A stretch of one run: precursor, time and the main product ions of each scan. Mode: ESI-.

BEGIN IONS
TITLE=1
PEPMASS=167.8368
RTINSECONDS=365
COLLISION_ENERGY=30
132.868 100
136.837 5
161.903 7
167.837 34
END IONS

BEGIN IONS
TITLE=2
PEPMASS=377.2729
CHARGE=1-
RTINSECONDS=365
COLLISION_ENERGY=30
55.865 95
143.779 100
178.404 95
296.866 88
END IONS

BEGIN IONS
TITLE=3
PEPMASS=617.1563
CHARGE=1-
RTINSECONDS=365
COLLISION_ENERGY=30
65.484 100
88.845 85
END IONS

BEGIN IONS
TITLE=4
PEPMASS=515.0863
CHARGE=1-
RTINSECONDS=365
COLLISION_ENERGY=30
69.963 4
104.119 4
112.986 8
136.892 6
137.039 4
172.975 6
347.011 100
348.011 8
383.121 15
461.094 21
469.212 21
END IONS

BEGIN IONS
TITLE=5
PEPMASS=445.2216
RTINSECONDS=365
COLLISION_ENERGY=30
50.272 65
58.878 78
361.155 100
END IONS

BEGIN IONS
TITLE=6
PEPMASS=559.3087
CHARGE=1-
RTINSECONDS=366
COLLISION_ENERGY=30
118.053 64
121.870 64
125.855 73
175.949 65
228.163 75
391.236 100
465.441 69
489.309 78
END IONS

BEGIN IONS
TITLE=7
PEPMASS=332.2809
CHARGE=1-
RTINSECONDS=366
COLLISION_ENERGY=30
72.042 74
154.947 100
297.142 68
END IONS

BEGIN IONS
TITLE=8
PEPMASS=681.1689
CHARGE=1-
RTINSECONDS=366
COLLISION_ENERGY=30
76.618 84
108.627 100
160.798 79
190.717 88
316.281 82
368.746 88
END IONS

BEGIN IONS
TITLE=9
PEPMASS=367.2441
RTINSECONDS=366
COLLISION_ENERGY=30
55.830 97
64.567 88
66.826 78
100.536 79
111.775 96
150.990 100
169.111 84
END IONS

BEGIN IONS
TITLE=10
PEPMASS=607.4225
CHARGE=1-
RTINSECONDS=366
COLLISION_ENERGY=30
256.108 58
330.745 63
343.292 63
355.969 73
393.196 80
395.197 87
551.309 79
553.317 100
END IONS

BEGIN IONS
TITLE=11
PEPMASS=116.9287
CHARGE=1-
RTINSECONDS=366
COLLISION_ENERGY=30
99.926 2
116.929 100
END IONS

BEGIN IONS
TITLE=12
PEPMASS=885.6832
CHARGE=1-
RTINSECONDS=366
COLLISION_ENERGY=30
322.189 55
334.288 52
825.523 80
826.541 100
END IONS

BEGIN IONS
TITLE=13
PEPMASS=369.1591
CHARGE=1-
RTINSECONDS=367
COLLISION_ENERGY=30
80.066 9
118.992 11
168.989 55
236.886 9
323.154 19
323.332 100
END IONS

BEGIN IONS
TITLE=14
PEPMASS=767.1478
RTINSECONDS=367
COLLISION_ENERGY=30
100.969 19
255.231 25
283.265 71
303.234 100
304.236 25
441.054 59
461.060 45
481.067 30
501.076 28
503.050 57
521.079 32
541.086 29
561.094 26
599.045 96
713.131 52
END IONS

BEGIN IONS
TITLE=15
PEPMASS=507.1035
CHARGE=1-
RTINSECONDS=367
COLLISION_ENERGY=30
59.065 3
329.001 7
347.014 4
461.098 100
462.102 17
END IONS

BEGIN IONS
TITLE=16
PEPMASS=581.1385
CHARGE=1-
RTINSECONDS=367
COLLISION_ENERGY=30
137.831 60
215.758 63
255.135 77
255.166 66
355.077 100
END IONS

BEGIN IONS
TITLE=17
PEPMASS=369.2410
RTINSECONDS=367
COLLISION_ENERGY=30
98.939 35
116.928 36
151.094 42
168.990 86
277.155 41
323.333 100
END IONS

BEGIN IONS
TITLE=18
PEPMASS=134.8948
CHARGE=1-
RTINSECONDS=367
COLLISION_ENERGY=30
134.048 1
134.867 7
134.895 100
134.916 1
134.922 1
134.940 1
END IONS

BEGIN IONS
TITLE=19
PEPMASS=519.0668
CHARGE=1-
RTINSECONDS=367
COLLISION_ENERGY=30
61.711 77
66.563 71
69.320 83
116.929 100
185.596 86
196.960 69
206.705 82
281.128 78
END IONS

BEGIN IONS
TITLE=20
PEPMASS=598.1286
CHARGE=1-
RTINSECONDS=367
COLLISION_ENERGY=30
116.928 89
120.140 78
293.709 86
296.204 78
310.325 89
446.942 100
449.456 83
474.910 87
END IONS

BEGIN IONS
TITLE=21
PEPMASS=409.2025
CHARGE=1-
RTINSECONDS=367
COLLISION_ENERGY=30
105.105 4
213.033 4
273.076 8
391.235 100
392.236 10
409.197 52
END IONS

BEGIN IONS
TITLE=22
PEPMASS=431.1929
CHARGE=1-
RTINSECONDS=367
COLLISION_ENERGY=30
100.934 2
116.928 2
162.916 13
177.904 7
178.911 27
179.919 2
187.924 2
192.927 2
201.939 1
205.935 2
258.001 1
269.975 1
282.995 2
341.072 2
413.117 1
413.183 16
414.186 2
431.193 100
END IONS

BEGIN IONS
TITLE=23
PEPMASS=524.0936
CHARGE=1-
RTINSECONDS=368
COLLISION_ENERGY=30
61.988 100
341.193 3
390.966 5
391.234 50
392.236 18
469.209 5
470.217 3
END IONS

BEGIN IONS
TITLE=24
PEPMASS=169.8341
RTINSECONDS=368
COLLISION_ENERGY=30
63.069 5
125.025 18
132.868 30
134.866 100
169.835 36
END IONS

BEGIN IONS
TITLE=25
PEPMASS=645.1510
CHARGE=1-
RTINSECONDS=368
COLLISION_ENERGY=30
148.031 47
199.968 50
206.025 40
419.094 67
459.101 88
627.525 100
END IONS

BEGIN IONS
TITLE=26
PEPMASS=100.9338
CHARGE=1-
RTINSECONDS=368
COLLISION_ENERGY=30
73.030 1
100.934 100
END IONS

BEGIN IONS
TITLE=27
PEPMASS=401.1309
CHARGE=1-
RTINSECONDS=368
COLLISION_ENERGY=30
251.023 5
269.034 100
270.035 7
END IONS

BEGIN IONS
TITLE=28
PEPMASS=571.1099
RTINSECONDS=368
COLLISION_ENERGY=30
131.328 7
140.292 8
391.235 49
392.237 100
393.235 30
END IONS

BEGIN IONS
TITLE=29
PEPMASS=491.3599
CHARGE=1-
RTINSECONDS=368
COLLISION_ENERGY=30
433.264 100
434.265 14
END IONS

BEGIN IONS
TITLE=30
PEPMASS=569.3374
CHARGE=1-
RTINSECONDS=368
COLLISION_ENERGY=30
75.969 2
346.916 2
391.234 100
392.238 11
408.777 2
493.799 2
505.325 3
523.331 4
END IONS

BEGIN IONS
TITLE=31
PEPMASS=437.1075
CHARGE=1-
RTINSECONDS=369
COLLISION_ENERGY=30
152.996 4
154.810 2
185.924 2
269.034 100
269.071 4
270.035 7
401.133 6
END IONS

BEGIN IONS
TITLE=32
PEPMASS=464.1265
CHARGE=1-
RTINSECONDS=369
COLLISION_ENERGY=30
61.988 100
405.234 5
406.235 3
END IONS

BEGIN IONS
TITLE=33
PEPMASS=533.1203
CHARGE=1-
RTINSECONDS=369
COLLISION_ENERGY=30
122.082 54
156.150 56
201.042 100
469.207 85
END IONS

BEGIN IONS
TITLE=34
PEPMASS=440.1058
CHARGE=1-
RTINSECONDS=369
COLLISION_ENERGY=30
69.887 28
269.035 100
270.035 46
303.086 39
END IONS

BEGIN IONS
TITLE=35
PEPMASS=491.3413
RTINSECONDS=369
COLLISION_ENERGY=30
433.264 100
434.264 14
END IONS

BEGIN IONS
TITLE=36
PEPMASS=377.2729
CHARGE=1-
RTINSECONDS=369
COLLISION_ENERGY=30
52.930 84
54.063 83
55.949 91
58.969 74
65.966 75
80.949 81
82.053 87
95.095 98
98.872 78
105.883 81
116.904 93
127.934 84
131.072 88
142.123 76
167.812 89
176.902 85
180.846 79
197.092 79
205.907 74
235.170 87
235.912 81
344.130 100
END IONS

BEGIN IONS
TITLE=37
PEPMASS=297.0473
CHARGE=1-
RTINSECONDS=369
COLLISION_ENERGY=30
149.010 16
178.919 2
264.985 20
281.016 30
297.048 100
END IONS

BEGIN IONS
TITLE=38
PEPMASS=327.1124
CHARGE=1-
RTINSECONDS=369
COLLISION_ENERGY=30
176.851 64
281.285 100
END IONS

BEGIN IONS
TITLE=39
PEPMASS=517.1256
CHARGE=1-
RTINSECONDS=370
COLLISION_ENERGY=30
61.989 11
64.903 4
68.996 4
112.986 13
115.890 4
130.900 4
157.073 5
185.861 4
347.011 100
348.011 29
349.009 41
350.014 4
365.209 4
383.122 6
384.124 9
385.121 8
461.099 19
463.098 15
470.213 22
471.214 16
END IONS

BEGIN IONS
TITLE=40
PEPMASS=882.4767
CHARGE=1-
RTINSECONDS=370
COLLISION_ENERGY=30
92.943 3
152.808 3
245.131 4
253.216 3
331.266 6
344.194 3
361.225 6
472.562 3
491.266 7
523.022 3
590.335 14
607.362 30
608.371 4
655.362 8
714.121 3
731.018 3
836.472 100
837.478 21
END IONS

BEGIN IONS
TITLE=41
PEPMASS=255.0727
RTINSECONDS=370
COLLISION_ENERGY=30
68.959 85
140.002 90
180.809 100
END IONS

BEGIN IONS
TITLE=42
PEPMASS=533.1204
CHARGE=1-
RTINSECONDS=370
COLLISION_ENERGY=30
61.989 34
111.009 18
201.041 100
387.002 9
401.043 22
402.042 18
469.214 46
470.218 21
END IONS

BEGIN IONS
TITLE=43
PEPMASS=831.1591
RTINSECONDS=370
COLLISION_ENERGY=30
168.043 23
279.233 100
280.237 17
281.249 12
283.265 36
284.269 4
465.056 3
505.064 3
508.341 4
525.074 3
545.078 2
565.088 3
585.084 2
605.097 4
770.581 2
771.639 82
END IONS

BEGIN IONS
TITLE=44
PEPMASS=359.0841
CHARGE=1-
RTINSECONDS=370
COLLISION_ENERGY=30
103.096 52
226.986 100
269.037 77
342.958 48
END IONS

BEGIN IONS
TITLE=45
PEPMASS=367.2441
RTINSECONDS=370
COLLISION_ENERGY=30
54.589 100
61.848 84
63.982 89
324.185 98
END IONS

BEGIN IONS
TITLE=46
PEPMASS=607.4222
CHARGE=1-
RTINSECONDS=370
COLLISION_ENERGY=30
134.155 52
136.898 46
346.920 64
393.195 100
450.876 62
551.303 71
553.311 69
END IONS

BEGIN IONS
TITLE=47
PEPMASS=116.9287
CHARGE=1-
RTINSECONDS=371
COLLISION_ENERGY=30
99.926 2
116.929 100
END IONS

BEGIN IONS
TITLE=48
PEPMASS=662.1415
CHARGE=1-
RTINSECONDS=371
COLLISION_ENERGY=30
100.970 28
146.865 24
511.170 100
512.179 31
END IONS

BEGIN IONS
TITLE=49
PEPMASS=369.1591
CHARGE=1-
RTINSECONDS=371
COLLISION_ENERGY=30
116.929 9
168.989 68
194.083 13
281.251 9
323.153 31
323.332 100
END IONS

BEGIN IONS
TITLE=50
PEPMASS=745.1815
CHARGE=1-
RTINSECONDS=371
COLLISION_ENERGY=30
95.058 12
194.916 11
207.967 9
253.218 15
255.233 17
281.248 100
282.253 13
283.264 17
374.292 12
419.094 12
519.118 26
539.127 38
698.390 11
END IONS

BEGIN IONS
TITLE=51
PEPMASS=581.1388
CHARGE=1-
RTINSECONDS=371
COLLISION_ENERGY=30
61.988 15
70.999 12
116.929 67
295.057 17
315.064 29
335.070 39
355.076 100
375.083 61
395.091 30
415.097 38
435.104 23
534.141 13
END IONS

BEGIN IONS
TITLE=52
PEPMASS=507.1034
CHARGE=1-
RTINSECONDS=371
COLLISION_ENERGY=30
118.138 3
193.028 3
329.000 6
347.012 6
415.270 3
461.098 100
462.101 14
END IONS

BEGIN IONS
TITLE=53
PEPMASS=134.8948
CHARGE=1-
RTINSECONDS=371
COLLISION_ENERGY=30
134.048 1
134.867 7
134.895 100
134.916 1
134.922 1
134.939 1
END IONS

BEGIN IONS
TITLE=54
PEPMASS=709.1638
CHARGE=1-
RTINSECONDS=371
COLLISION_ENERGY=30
89.071 31
106.005 35
274.880 41
327.383 36
388.970 66
389.969 38
390.964 36
403.076 38
423.081 92
443.090 70
463.096 100
483.103 41
503.113 46
523.117 67
541.246 40
583.297 59
END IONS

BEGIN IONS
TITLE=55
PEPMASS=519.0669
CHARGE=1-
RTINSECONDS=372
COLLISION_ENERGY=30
73.968 66
116.929 95
124.016 74
177.889 68
341.073 100
434.197 69
END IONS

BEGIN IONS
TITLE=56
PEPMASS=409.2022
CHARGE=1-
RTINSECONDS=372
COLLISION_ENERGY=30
147.035 3
152.998 3
171.935 3
244.820 3
272.095 3
273.079 11
340.134 4
391.235 100
392.239 12
END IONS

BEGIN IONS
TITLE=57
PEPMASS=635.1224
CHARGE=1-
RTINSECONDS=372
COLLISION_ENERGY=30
116.930 5
145.029 5
150.130 5
173.046 35
227.204 5
304.042 5
415.061 6
464.098 9
465.099 6
503.055 100
504.054 11
511.075 5
END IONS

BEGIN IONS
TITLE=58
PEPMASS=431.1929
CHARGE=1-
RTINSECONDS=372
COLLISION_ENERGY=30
160.902 6
162.917 15
177.904 10
178.911 22
209.087 6
413.183 18
431.193 100
END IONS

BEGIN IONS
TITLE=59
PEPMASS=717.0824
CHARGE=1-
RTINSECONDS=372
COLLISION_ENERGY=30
116.929 100
153.015 5
174.962 5
176.793 5
204.246 5
253.219 13
255.234 21
267.235 9
269.249 11
281.249 50
282.252 10
END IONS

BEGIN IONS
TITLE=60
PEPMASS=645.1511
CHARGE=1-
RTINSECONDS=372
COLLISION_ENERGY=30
215.127 8
299.050 14
319.057 23
339.062 44
359.069 38
379.078 36
399.081 100
419.089 52
439.098 20
459.110 13
479.109 55
512.166 16
627.522 12
END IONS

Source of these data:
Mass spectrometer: Thermo Orbitrap Exploris 120
Preparation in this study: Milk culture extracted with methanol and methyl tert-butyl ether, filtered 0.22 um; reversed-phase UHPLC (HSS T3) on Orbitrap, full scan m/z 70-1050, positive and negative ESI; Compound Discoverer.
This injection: material: sterilized milk culture; method: negative ion mode; group: thermophile; treatment: thermophilic isolate inoculated, 55 C for 48 hours; strain: isolate ER1
Project: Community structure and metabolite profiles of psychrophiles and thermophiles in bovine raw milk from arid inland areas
